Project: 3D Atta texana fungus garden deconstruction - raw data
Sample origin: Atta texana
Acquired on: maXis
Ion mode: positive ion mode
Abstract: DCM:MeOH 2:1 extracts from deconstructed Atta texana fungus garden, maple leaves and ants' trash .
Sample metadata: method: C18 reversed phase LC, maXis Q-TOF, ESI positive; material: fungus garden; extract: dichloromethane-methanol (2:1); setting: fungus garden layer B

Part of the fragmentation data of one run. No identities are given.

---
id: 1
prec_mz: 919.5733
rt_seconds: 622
peakList:
- [535.226, 13]
- [578.289, 31]
- [581.277, 39]
- [593.270, 34]
- [594.277, 12]
- [622.279, 25]
- [635.290, 25]
- [640.285, 30]
- [641.295, 52]
- [642.305, 35]
- [901.553, 26]
- [902.561, 20]
- [917.548, 37]
- [919.584, 100]

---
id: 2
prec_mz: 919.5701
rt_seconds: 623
peakList:
- [534.221, 17]
- [563.253, 15]
- [581.266, 24]
- [582.279, 16]
- [593.273, 23]
- [594.279, 17]
- [607.257, 14]
- [635.284, 20]
- [640.287, 39]
- [641.294, 100]
- [642.302, 34]
- [643.301, 13]
- [901.550, 19]
- [917.555, 30]

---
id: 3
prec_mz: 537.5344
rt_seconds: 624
peakList:
- [281.294, 14]
- [282.277, 100]
- [283.281, 19]
- [299.304, 11]
- [300.307, 3]

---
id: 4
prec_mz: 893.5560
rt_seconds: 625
peakList:
- [239.095, 11]
- [299.063, 4]
- [356.066, 7]
- [359.028, 6]
- [361.025, 4]
- [539.240, 100]
- [540.242, 28]
- [541.241, 4]
- [583.236, 7]
- [615.257, 34]
- [616.255, 8]
- [889.579, 5]
- [890.560, 5]
- [893.555, 17]

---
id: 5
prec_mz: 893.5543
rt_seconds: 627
peakList:
- [539.239, 100]
- [540.242, 33]
- [541.244, 5]
- [551.227, 8]
- [583.230, 5]
- [611.248, 15]
- [612.251, 8]
- [614.250, 4]
- [615.256, 30]
- [616.260, 12]
- [889.564, 4]
- [890.550, 7]
- [891.556, 4]
- [893.556, 23]

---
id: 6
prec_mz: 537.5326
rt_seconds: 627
peakList:
- [281.294, 10]
- [282.276, 100]
- [283.280, 19]
- [284.282, 3]
- [299.302, 12]

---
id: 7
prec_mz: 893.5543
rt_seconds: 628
peakList:
- [539.239, 100]
- [540.242, 39]
- [541.246, 8]
- [551.225, 3]
- [552.228, 3]
- [583.233, 5]
- [611.247, 6]
- [612.248, 3]
- [614.246, 3]
- [615.257, 30]
- [616.258, 11]
- [617.263, 4]
- [890.549, 3]
- [893.557, 29]

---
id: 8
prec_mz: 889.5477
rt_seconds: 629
peakList:
- [355.072, 8]
- [539.240, 100]
- [540.244, 16]
- [551.225, 21]
- [552.228, 8]
- [592.266, 9]
- [593.273, 28]
- [594.278, 11]
- [610.244, 12]
- [611.250, 38]
- [612.244, 8]
- [615.256, 33]
- [887.563, 9]
- [889.549, 25]

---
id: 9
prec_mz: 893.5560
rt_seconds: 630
peakList:
- [539.241, 100]
- [540.245, 37]
- [541.248, 7]
- [583.232, 4]
- [614.248, 3]
- [615.257, 29]
- [616.263, 10]
- [617.263, 2]
- [893.556, 23]

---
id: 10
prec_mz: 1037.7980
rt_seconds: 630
peakList:
- [370.162, 10]
- [388.175, 14]
- [389.173, 7]
- [404.170, 11]
- [406.184, 100]
- [407.188, 32]
- [424.198, 14]
- [425.204, 7]
- [536.317, 8]
- [592.267, 7]
- [593.270, 14]
- [594.276, 9]
- [871.574, 9]
- [1037.803, 11]

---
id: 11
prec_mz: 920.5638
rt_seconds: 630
peakList:
- [477.262, 28]
- [536.238, 37]
- [563.268, 55]
- [578.289, 77]
- [579.293, 39]
- [591.258, 45]
- [604.266, 29]
- [622.279, 42]
- [639.276, 34]
- [901.544, 59]
- [902.556, 49]
- [917.562, 32]
- [918.578, 32]
- [920.566, 100]

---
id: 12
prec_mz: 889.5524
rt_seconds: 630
peakList:
- [359.026, 5]
- [533.256, 6]
- [539.243, 100]
- [540.245, 18]
- [583.226, 5]
- [593.282, 15]
- [594.281, 4]
- [609.272, 11]
- [610.276, 7]
- [611.249, 8]
- [614.249, 4]
- [615.259, 30]
- [887.570, 10]
- [889.544, 11]

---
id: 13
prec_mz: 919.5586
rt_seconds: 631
peakList:
- [477.258, 21]
- [506.267, 29]
- [536.240, 25]
- [563.264, 37]
- [578.288, 67]
- [579.291, 34]
- [591.256, 29]
- [622.277, 39]
- [639.279, 25]
- [640.278, 22]
- [901.549, 23]
- [902.553, 21]
- [917.552, 19]
- [919.557, 100]

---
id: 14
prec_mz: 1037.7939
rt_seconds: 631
peakList:
- [342.169, 8]
- [360.176, 8]
- [388.172, 25]
- [404.167, 7]
- [405.181, 7]
- [406.184, 100]
- [407.185, 29]
- [424.192, 10]
- [536.319, 11]
- [593.274, 14]
- [648.435, 6]
- [871.565, 10]
- [872.590, 5]
- [1037.791, 13]

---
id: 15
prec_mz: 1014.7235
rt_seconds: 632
peakList:
- [124.081, 6]
- [125.082, 8]
- [360.175, 5]
- [397.215, 5]
- [400.240, 4]
- [406.183, 23]
- [407.185, 8]
- [471.206, 5]
- [954.704, 9]
- [1010.717, 5]
- [1010.773, 5]
- [1011.731, 4]
- [1012.704, 8]
- [1014.722, 100]

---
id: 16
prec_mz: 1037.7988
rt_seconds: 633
peakList:
- [342.166, 6]
- [360.186, 9]
- [388.174, 18]
- [404.170, 7]
- [406.184, 100]
- [407.193, 25]
- [408.187, 6]
- [424.198, 16]
- [518.305, 5]
- [536.322, 9]
- [593.273, 8]
- [648.453, 11]
- [871.584, 6]
- [1037.804, 16]

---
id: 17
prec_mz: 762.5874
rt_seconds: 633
peakList:
- [184.072, 20]
- [380.200, 12]
- [382.220, 14]
- [392.279, 13]
- [408.202, 10]
- [492.328, 22]
- [494.345, 29]
- [495.344, 12]
- [538.336, 13]
- [604.457, 17]
- [606.473, 35]
- [608.479, 10]
- [650.467, 51]
- [762.588, 100]

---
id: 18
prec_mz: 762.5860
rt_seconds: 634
peakList:
- [164.004, 10]
- [184.072, 8]
- [218.118, 8]
- [240.159, 9]
- [392.268, 11]
- [411.363, 10]
- [492.329, 16]
- [494.351, 23]
- [538.335, 7]
- [604.447, 9]
- [606.471, 32]
- [607.478, 13]
- [650.460, 28]
- [762.580, 100]

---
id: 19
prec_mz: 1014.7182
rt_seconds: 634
peakList:
- [124.085, 7]
- [288.115, 4]
- [314.179, 4]
- [370.167, 4]
- [378.195, 4]
- [386.164, 4]
- [388.177, 10]
- [406.182, 24]
- [407.200, 8]
- [842.571, 5]
- [894.680, 4]
- [954.699, 7]
- [1012.707, 11]
- [1014.720, 100]

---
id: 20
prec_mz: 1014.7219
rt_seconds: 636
peakList:
- [97.076, 7]
- [124.085, 7]
- [127.120, 6]
- [208.142, 6]
- [306.145, 7]
- [370.161, 7]
- [406.187, 19]
- [407.193, 11]
- [408.195, 6]
- [843.596, 7]
- [954.694, 12]
- [955.692, 9]
- [1012.692, 11]
- [1014.722, 100]

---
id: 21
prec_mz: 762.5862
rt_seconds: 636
peakList:
- [162.059, 8]
- [181.122, 12]
- [234.147, 8]
- [262.137, 10]
- [299.049, 8]
- [306.132, 9]
- [321.238, 9]
- [351.211, 9]
- [494.334, 8]
- [495.363, 15]
- [650.461, 23]
- [694.602, 11]
- [760.583, 9]
- [762.584, 100]

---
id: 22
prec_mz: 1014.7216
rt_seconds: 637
peakList:
- [124.087, 5]
- [272.149, 5]
- [342.173, 6]
- [349.136, 6]
- [388.245, 4]
- [406.183, 11]
- [423.344, 4]
- [442.215, 5]
- [904.621, 4]
- [952.692, 5]
- [1011.729, 4]
- [1011.792, 5]
- [1012.719, 14]
- [1014.726, 100]

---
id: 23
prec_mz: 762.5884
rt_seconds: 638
peakList:
- [181.123, 11]
- [184.071, 18]
- [306.138, 12]
- [318.207, 7]
- [334.127, 9]
- [446.251, 6]
- [492.334, 10]
- [494.344, 11]
- [538.339, 16]
- [604.459, 14]
- [606.474, 13]
- [650.463, 44]
- [651.465, 11]
- [762.590, 100]

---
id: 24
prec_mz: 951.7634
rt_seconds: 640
peakList:
- [226.160, 7]
- [290.174, 8]
- [299.067, 11]
- [316.159, 22]
- [334.157, 12]
- [352.172, 8]
- [360.148, 13]
- [362.158, 70]
- [363.165, 15]
- [378.153, 22]
- [380.169, 100]
- [381.168, 15]
- [412.226, 8]
- [429.083, 9]

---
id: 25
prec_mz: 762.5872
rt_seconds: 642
peakList:
- [184.068, 10]
- [260.129, 7]
- [262.140, 6]
- [306.127, 6]
- [352.141, 6]
- [418.254, 8]
- [492.332, 9]
- [494.338, 8]
- [520.329, 9]
- [538.334, 14]
- [539.345, 7]
- [650.463, 44]
- [651.461, 11]
- [762.590, 100]

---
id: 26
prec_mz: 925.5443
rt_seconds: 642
peakList:
- [362.164, 30]
- [380.174, 26]
- [527.205, 24]
- [542.226, 67]
- [543.228, 33]
- [555.232, 19]
- [570.260, 21]
- [597.246, 39]
- [627.260, 59]
- [628.263, 70]
- [629.267, 30]
- [907.538, 37]
- [908.542, 30]
- [925.545, 100]

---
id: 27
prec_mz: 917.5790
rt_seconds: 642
peakList:
- [311.108, 33]
- [552.268, 41]
- [579.258, 56]
- [580.265, 27]
- [581.257, 20]
- [591.253, 45]
- [606.267, 20]
- [607.253, 60]
- [639.277, 100]
- [640.283, 30]
- [677.298, 23]
- [885.550, 51]
- [886.549, 25]
- [917.582, 78]

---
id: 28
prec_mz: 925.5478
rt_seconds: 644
peakList:
- [362.156, 42]
- [380.171, 35]
- [528.210, 20]
- [539.245, 25]
- [542.227, 72]
- [543.234, 23]
- [555.232, 21]
- [570.255, 23]
- [597.245, 38]
- [627.256, 37]
- [628.258, 64]
- [629.261, 25]
- [907.537, 38]
- [925.545, 100]

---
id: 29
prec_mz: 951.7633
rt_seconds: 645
peakList:
- [288.157, 12]
- [290.176, 12]
- [334.169, 16]
- [344.150, 16]
- [360.144, 15]
- [361.146, 9]
- [362.159, 76]
- [363.161, 23]
- [378.152, 13]
- [379.157, 8]
- [380.170, 100]
- [381.172, 21]
- [492.293, 11]
- [951.766, 17]

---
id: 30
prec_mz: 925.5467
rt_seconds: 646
peakList:
- [227.142, 17]
- [316.148, 22]
- [344.147, 25]
- [362.156, 100]
- [363.163, 17]
- [380.169, 55]
- [381.171, 34]
- [542.229, 22]
- [569.211, 19]
- [627.255, 37]
- [647.225, 19]
- [866.666, 17]
- [907.544, 32]
- [925.552, 44]
